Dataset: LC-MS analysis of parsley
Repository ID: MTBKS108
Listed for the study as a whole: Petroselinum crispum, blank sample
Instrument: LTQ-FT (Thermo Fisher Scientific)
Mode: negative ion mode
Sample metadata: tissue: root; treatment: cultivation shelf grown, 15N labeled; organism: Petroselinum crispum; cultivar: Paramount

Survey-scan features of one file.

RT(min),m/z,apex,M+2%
9.84,560.4081,1.6e4,-
9.84,786.3721,1.4e4,-
9.84,1130.3123,1.3e4,-
9.84,1018.3317,1.3e4,-
9.84,886.3560,1.2e4,-
9.84,1111.1522,1.2e4,-
9.84,836.1965,1.2e4,-
9.84,345.4791,1.1e4,-
9.87,673.8910,6.6e4,-
9.87,674.8882,5.2e4,-
9.87,703.8845,3.7e4,-
9.87,845.3621,3.2e4,-
9.87,944.8450,3.0e4,-
9.87,732.3789,2.5e4,-
9.87,602.9013,2.4e4,-
9.87,842.8625,2.2e4,-
9.87,761.3744,2.0e4,-
9.87,717.3821,1.9e4,-
9.87,1074.3237,1.7e4,-
9.87,715.3840,1.5e4,-
9.87,591.9012,1.4e4,-
9.87,529.9157,1.3e4,-
9.87,751.7818,1.3e4,-
9.87,1348.9415,1.2e4,-
9.87,835.1963,1.2e4,-
9.87,1004.8335,1.1e4,-
9.90,1015.8335,2.8e4,-
9.90,646.8931,2.5e4,-
9.90,989.8377,2.3e4,-
9.90,671.8904,2.2e4,-
9.90,883.1884,1.7e4,-
9.90,274.9629,1.7e4,-
9.90,546.4112,1.6e4,-
9.90,998.1693,1.5e4,-
9.90,505.9156,1.5e4,-
9.90,845.1957,1.5e4,-
9.90,701.3871,1.4e4,-
9.90,1073.1581,1.3e4,-
9.90,389.9418,1.2e4,-
9.90,1071.8252,1.2e4,-
9.90,847.3600,1.2e4,-
9.93,958.8427,4.8e4,-
9.93,830.8644,3.9e4,-
9.93,844.3626,3.7e4,-
9.93,1016.8330,3.4e4,-
9.93,559.4094,2.9e4,-
9.93,1072.8244,2.7e4,-
9.93,601.9026,2.5e4,-
9.93,617.3986,1.8e4,-
9.93,818.3655,1.7e4,-
9.93,1188.8045,1.7e4,-
9.93,921.5160,1.6e4,-
9.93,789.6550,1.6e4,-
9.93,1045.3299,1.5e4,-
9.93,1140.4810,1.4e4,-
9.93,1343.8961,1.4e4,-
9.93,986.8392,1.2e4,-
9.93,1036.1636,1.2e4,-
9.93,876.8557,1.2e4,-
9.93,503.4181,1.2e4,-
9.93,815.3679,1.2e4,-
9.97,845.8615,5.3e4,32
9.97,389.9377,5.1e4,-
9.97,644.8955,4.6e4,-
9.97,560.9077,4.1e4,-
9.97,773.8736,3.9e4,-
9.97,675.8889,3.5e4,-
9.97,957.8439,2.4e4,-
9.97,775.3730,2.2e4,-
9.97,1017.3328,2.0e4,-
9.97,806.8686,1.6e4,-
9.97,1026.4990,1.6e4,-
9.97,1129.8150,1.5e4,-
9.97,922.1812,1.5e4,-
9.97,843.3633,1.5e4,-
9.97,961.3401,1.5e4,-
9.97,949.5117,1.1e4,-
9.97,836.8639,1.1e4,-
9.97,1112.8154,1.1e4,-
10.00,701.8871,5.2e4,-
10.00,559.9113,4.8e4,-
10.00,645.8956,3.7e4,-
10.00,612.6501,3.3e4,-
10.00,788.3710,3.2e4,-
10.00,590.8996,3.1e4,-
10.00,273.9621,3.1e4,-
10.00,872.8577,2.7e4,-
10.00,1001.8354,2.6e4,-
10.00,987.8387,2.6e4,-
10.00,658.3934,2.1e4,-
10.00,761.8751,2.1e4,-
10.00,1160.8111,1.7e4,-
10.00,988.5051,1.6e4,-
10.00,1018.8314,1.6e4,-
10.00,1075.8229,1.4e4,-
10.00,960.1756,1.4e4,-
10.00,1116.3174,1.4e4,-
10.00,845.5284,1.3e4,-
10.00,959.1761,1.2e4,-
10.00,619.8960,1.2e4,-
10.00,1102.1528,1.2e4,-
10.00,450.5085,1.1e4,-
10.00,749.4298,1.1e4,-
10.04,903.8520,3.5e4,-
10.04,817.8656,3.4e4,-
10.04,930.8472,3.2e4,61
10.04,729.3814,3.0e4,-
10.04,829.8650,2.8e4,-
10.04,602.4023,2.7e4,-
10.04,544.9118,2.6e4,-
10.04,1101.8198,2.3e4,-
10.04,589.4037,2.0e4,-
10.04,1044.8292,2.0e4,91
10.04,715.8832,2.0e4,-
10.04,733.8773,2.0e4,-
10.04,275.9575,1.9e4,-
10.04,1058.8270,1.8e4,-
10.04,1060.3270,1.7e4,-
10.04,860.3602,1.6e4,-
10.04,768.8748,1.6e4,-
10.04,904.3506,1.5e4,-
10.04,1000.8361,1.5e4,-
10.04,531.4142,1.5e4,-
10.04,797.5364,1.4e4,-
10.04,1354.0259,1.4e4,-
10.04,1158.8122,1.4e4,-
10.04,1244.7954,1.4e4,-
10.04,520.3432,1.2e4,-
10.04,917.3502,1.1e4,-
10.08,788.8704,5.5e4,-
10.08,901.8537,4.5e4,-
10.08,758.8767,4.0e4,-
10.08,750.2123,3.9e4,-
10.08,888.3543,3.8e4,-
10.08,960.8419,3.0e4,-
10.08,816.3672,3.0e4,-
10.08,1124.1287,2.9e4,-
10.08,659.3928,2.9e4,-
10.08,1120.6229,2.8e4,-
10.08,748.6490,2.8e4,-
10.08,874.3568,2.6e4,-
10.08,587.4060,2.4e4,-
10.08,1127.6568,2.3e4,-
10.08,601.4036,2.2e4,-
10.08,988.1705,2.1e4,-
10.08,814.8673,2.0e4,-
10.08,832.8627,1.7e4,-
10.08,288.9366,1.5e4,-
10.08,989.3382,1.5e4,-
10.08,771.8743,1.5e4,-
10.08,272.9557,1.4e4,-
10.08,600.9029,1.4e4,-
10.08,1023.8221,1.3e4,-
10.08,882.5225,1.3e4,-
10.08,1231.7943,1.2e4,-
10.08,562.5163,1.2e4,-
10.08,1108.2116,1.2e4,-
10.10,702.8836,5.4e4,-
10.10,787.8718,5.0e4,-
10.10,786.8718,4.7e4,-
10.10,964.8383,4.3e4,-
10.10,519.2153,3.9e4,-
10.10,517.7191,3.8e4,-
10.10,645.3953,3.2e4,-
10.10,390.9346,3.2e4,-
10.10,558.4106,3.2e4,-
10.10,672.3913,3.0e4,-
10.10,747.0923,2.6e4,-
10.10,703.3852,2.2e4,-
10.10,158.9782,2.1e4,-
10.10,943.8457,2.0e4,-
10.10,950.5106,2.0e4,-
10.10,704.8811,1.6e4,-
10.10,758.3768,1.6e4,-
10.10,966.1359,1.6e4,-
10.10,541.9009,1.5e4,-
10.10,1186.8045,1.5e4,-
10.10,1150.8105,1.5e4,-
10.10,647.8936,1.4e4,-
10.10,1036.4969,1.3e4,-
10.10,520.7202,1.2e4,-
10.10,1026.1653,1.2e4,-
10.10,1026.8327,1.2e4,-
10.10,716.8629,1.1e4,-
10.13,844.8621,6.5e4,-
10.13,843.8631,4.3e4,-
10.13,674.3892,3.4e4,-
10.13,516.9742,3.3e4,-
10.13,716.3833,2.7e4,-
10.13,502.4194,2.6e4,-
10.13,615.4008,2.4e4,-
10.13,563.8403,2.3e4,-
10.13,557.9100,2.3e4,-
10.13,931.3476,2.3e4,-
10.13,560.3232,2.3e4,-
10.13,921.8486,2.3e4,-
10.13,1102.8195,2.3e4,-
10.13,846.3609,2.2e4,-
10.13,690.9359,2.2e4,-
10.13,1187.8062,2.2e4,-
